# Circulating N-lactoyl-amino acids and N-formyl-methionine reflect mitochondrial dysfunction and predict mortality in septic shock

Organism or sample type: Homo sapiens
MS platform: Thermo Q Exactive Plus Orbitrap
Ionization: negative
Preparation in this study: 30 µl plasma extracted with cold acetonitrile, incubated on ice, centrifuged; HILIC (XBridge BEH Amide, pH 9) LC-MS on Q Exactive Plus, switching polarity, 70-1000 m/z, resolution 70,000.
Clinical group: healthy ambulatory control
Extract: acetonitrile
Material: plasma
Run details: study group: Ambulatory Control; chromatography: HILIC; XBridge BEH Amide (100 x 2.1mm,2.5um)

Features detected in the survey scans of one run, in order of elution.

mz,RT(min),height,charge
261.073,6.87,8.1e4,-
473.008,6.87,6.8e4,-
731.031,6.87,6.6e4,-
519.039,6.87,6.2e4,-
666.089,6.87,6.0e4,-
199.170,6.87,5.4e4,-
538.015,6.87,5.3e4,-
706.042,6.87,4.8e4,-
358.033,6.87,4.5e4,-
120.038,6.87,4.0e4,-
181.045,6.87,3.9e4,-
555.011,6.87,3.3e4,-
217.016,6.87,3.3e4,-
157.994,6.87,3.2e4,-
530.992,6.87,3.1e4,-
82.003,6.87,2.6e4,-
83.025,6.89,7.3e5,1
73.030,6.89,5.6e5,-
449.153,6.89,5.4e5,-
85.030,6.89,3.2e5,-
294.993,6.89,2.8e5,-
91.030,6.89,2.5e5,-
141.012,6.89,1.1e5,-
250.987,6.89,9.9e4,-
293.998,6.89,8.0e4,-
99.009,6.89,5.7e4,-
80.012,6.89,4.6e4,-
337.040,6.89,3.8e4,-
158.994,6.89,3.1e4,-
129.019,6.91,4.4e5,1
94.981,6.91,3.7e5,-
448.989,6.91,1.1e5,-
122.025,6.91,6.8e4,-
134.018,6.91,6.2e4,-
103.004,6.91,6.0e4,-
227.087,6.91,5.0e4,-
482.102,6.91,4.7e4,-
425.081,6.91,3.2e4,-
372.971,6.91,3.2e4,-
488.982,6.91,3.0e4,-
